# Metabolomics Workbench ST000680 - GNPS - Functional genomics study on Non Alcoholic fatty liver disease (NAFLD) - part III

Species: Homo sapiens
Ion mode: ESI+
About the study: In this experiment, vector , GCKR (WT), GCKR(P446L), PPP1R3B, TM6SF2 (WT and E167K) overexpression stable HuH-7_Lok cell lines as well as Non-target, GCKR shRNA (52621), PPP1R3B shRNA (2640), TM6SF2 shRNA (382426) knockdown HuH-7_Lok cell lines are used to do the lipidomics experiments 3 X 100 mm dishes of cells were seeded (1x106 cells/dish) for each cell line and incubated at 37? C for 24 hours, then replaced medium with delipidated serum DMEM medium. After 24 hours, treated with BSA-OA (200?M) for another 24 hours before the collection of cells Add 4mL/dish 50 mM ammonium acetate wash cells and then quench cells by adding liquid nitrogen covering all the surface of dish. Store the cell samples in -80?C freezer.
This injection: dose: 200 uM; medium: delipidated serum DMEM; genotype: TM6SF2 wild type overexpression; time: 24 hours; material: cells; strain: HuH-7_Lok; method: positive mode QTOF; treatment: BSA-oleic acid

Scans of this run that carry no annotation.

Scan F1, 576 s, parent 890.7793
(565.4802, 5), (573.4844, 4), (575.5005, 14),
(577.5174, 10), (591.4942, 100), (603.5308, 65),
(617.5105, 10), (619.5257, 10), (855.7372, 6),
(873.7491, 19), (890.7722, 79)

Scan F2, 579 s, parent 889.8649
(88.1134, 12), (549.4862, 8), (550.4846, 14),
(576.5055, 8), (577.5171, 12), (578.5179, 25),
(589.4817, 8), (590.4854, 17), (603.5338, 13),
(604.5355, 22), (630.5473, 16), (784.7509, 14),
(872.7377, 21), (889.8577, 100)

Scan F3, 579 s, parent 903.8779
(603.5310, 100), (604.5376, 47), (605.5302, 7),
(821.6545, 7), (885.7855, 19), (886.7751, 12)

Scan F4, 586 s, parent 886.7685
(88.1136, 7), (313.2741, 1), (339.2911, 4),
(573.4847, 7), (575.5012, 25), (577.5162, 12),
(587.4658, 3), (599.5042, 2), (601.5138, 7),
(603.5300, 13), (615.5016, 1), (851.7071, 4),
(869.7197, 12), (886.7604, 100)

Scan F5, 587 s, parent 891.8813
(88.1138, 14), (522.5227, 2), (547.4691, 3),
(576.5049, 2), (577.5118, 6), (578.5191, 10),
(591.4945, 5), (592.4987, 9), (603.5333, 4),
(604.5344, 9), (618.5123, 3), (804.7751, 11),
(874.7494, 6), (891.8759, 100)

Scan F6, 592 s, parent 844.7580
(545.4518, 42), (546.4564, 22), (547.4647, 51),
(549.4809, 22), (562.5159, 28), (572.4711, 21),
(573.4820, 83), (574.4880, 51), (575.4942, 100),
(576.5025, 19), (577.5062, 22), (601.5095, 20),
(603.5275, 20), (827.7029, 43)

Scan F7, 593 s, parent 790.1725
(184.0699, 16), (283.2309, 7), (493.4109, 27),
(519.4435, 25), (521.4525, 100), (521.4889, 12),
(523.4710, 23), (545.4518, 14), (547.4667, 21),
(549.4937, 16), (573.4958, 9), (575.5074, 15),
(605.5475, 13), (649.5194, 15)

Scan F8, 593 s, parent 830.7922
(507.4393, 40), (521.4545, 32), (531.4385, 36),
(533.4538, 27), (535.4708, 12), (545.4551, 29),
(559.4697, 61), (561.4853, 100), (573.4839, 23),
(575.5012, 64), (587.4998, 16), (589.5166, 11),
(812.7813, 24), (813.6921, 24)

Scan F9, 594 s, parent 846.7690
(546.4564, 38), (547.4641, 59), (548.4728, 69),
(549.4763, 73), (573.4839, 25), (574.4890, 84),
(575.4932, 100), (576.5034, 18), (577.5078, 24),
(602.5208, 20), (603.5229, 33), (604.5343, 12),
(605.5383, 18), (829.7150, 37)

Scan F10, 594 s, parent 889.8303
(88.1133, 28), (339.2884, 6), (340.2918, 4),
(572.4724, 4), (575.5003, 18), (576.5017, 34),
(577.5176, 5), (578.5178, 7), (590.4799, 11),
(602.5204, 6), (603.5308, 46), (604.5345, 100),
(854.7277, 4), (872.7368, 16)

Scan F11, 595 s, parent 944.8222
(599.4987, 81), (601.5145, 18), (603.5291, 89),
(605.5428, 24), (617.5113, 20), (619.5265, 90),
(627.5302, 16), (629.5459, 81), (631.5627, 17),
(645.5410, 100), (647.4992, 28), (657.5757, 14),
(909.7836, 54), (927.7939, 90)

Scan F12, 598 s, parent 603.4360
(123.1207, 1), (135.1179, 1), (149.1336, 2),
(197.0804, 18), (215.1793, 2), (237.1122, 2),
(263.1256, 2), (265.2566, 2), (283.2400, 1),
(353.3204, 1), (393.3567, 1), (571.4066, 3),
(585.4302, 3), (603.4385, 100)

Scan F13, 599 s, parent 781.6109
(482.4245, 37), (496.4405, 32), (507.4405, 48),
(508.4412, 90), (509.4535, 54), (510.4552, 100),
(521.4517, 31), (522.4556, 76), (535.4684, 38),
(536.4734, 89), (538.4884, 56), (550.4869, 36),
(564.5026, 42), (781.6016, 35)

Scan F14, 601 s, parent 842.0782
(233.1889, 25), (519.4346, 26), (524.4630, 10),
(543.4349, 30), (545.4556, 17), (547.4570, 11),
(571.4736, 29), (573.4766, 100), (575.4988, 29),
(575.5222, 13), (599.4933, 15), (823.6693, 24),
(823.7144, 11), (825.6768, 14)

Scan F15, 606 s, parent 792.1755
(130.1579, 5), (493.4041, 41), (495.4523, 15),
(519.4346, 67), (521.4628, 64), (523.4530, 100),
(523.4879, 26), (547.4706, 58), (549.4687, 16),
(549.5124, 21), (575.5049, 38), (651.5303, 12)

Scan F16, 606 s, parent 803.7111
(521.4518, 21), (547.4691, 8), (549.4811, 33),
(575.4962, 12), (577.5137, 6), (603.5240, 3),
(603.5484, 2), (785.7009, 3), (803.7047, 100)

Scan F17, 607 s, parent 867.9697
(102.1292, 46), (236.2333, 46), (551.4965, 94),
(552.5027, 100), (554.5190, 45), (575.5002, 56),
(584.5751, 74), (585.5886, 76), (603.5040, 45),
(612.6018, 47), (864.9314, 46)

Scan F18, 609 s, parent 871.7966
(547.4698, 40), (548.4730, 63), (550.4877, 20),
(571.4694, 21), (572.4734, 39), (573.4849, 32),
(574.4878, 58), (599.5013, 16), (600.5035, 34),
(601.5151, 50), (602.5189, 100), (603.5322, 16),
(604.5342, 35), (854.7260, 42)

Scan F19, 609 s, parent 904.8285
(74.0979, 1), (88.1133, 9), (102.1286, 17),
(549.4868, 1), (577.5167, 1), (591.5334, 4),
(603.5318, 8), (605.5427, 2), (887.8033, 1),
(901.9393, 1), (904.8209, 100)

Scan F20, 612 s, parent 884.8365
(339.2885, 13), (561.4853, 81), (563.5016, 20),
(573.4843, 12), (575.5010, 100), (585.4852, 46),
(587.5013, 26), (589.5159, 15), (599.4998, 23),
(613.5168, 49), (615.5320, 26), (627.5302, 10),
(866.8292, 18), (867.7410, 44)

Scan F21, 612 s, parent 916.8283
(88.1136, 29), (577.5147, 4), (603.5321, 21),
(604.5352, 1), (605.5468, 9), (616.5016, 2),
(617.5059, 6), (881.7526, 2), (899.7586, 10),
(916.8185, 100)

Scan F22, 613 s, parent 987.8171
(59.0636, 1), (573.4780, 2), (603.5208, 1),
(640.5182, 1), (851.6919, 1), (902.7118, 2),
(902.7615, 1), (927.6927, 21), (927.7951, 2),
(928.6840, 3), (969.8829, 3), (970.7887, 2),
(970.8907, 3), (987.8123, 100)

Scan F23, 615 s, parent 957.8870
(88.1127, 4), (102.1290, 100), (103.1323, 12)

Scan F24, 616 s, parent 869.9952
(233.1895, 27), (547.4689, 63), (549.5090, 25),
(561.4868, 59), (563.5002, 54), (571.4589, 20),
(573.4822, 52), (575.5002, 62), (587.5101, 24),
(589.5170, 67), (599.5063, 24), (601.5188, 100),
(603.5352, 97), (852.7747, 25)

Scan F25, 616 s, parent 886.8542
(339.2872, 5), (561.4843, 17), (563.4983, 7),
(573.4833, 5), (575.5013, 41), (587.5010, 100),
(589.5162, 71), (601.5172, 61), (603.5319, 19),
(615.5332, 46), (627.5305, 5), (629.5443, 5),
(851.7397, 6), (869.7540, 33)

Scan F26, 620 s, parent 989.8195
(616.5437, 4), (642.5425, 2), (904.7441, 7),
(929.7080, 59), (930.6837, 3), (930.7308, 8),
(972.7916, 3), (989.8294, 100)

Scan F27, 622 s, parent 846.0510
(339.2921, 10), (523.4612, 7), (523.4825, 8),
(545.4500, 13), (546.4387, 7), (547.4678, 58),
(549.4772, 21), (563.4955, 17), (573.4877, 37),
(574.4905, 11), (575.4960, 42), (577.5144, 100),
(603.5380, 31), (829.7200, 17)

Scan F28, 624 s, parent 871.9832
(547.4683, 9), (549.4826, 34), (573.4829, 60),
(574.4969, 6), (575.4988, 34), (587.5790, 5),
(599.5010, 18), (601.5170, 23), (601.6173, 5),
(602.5145, 10), (603.5353, 100), (627.5349, 7),
(855.7194, 14), (855.7579, 6)

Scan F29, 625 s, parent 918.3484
(612.8836, 11), (613.8900, 88), (614.8935, 11),
(918.3479, 100)

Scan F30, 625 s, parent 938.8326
(575.4996, 35), (589.5145, 15), (601.5128, 53),
(603.5292, 34), (613.5148, 16), (615.5312, 21),
(627.5334, 11), (639.5303, 97), (641.5472, 53),
(653.5491, 16), (667.5623, 25), (903.7756, 11),
(920.8744, 26), (921.7842, 100)
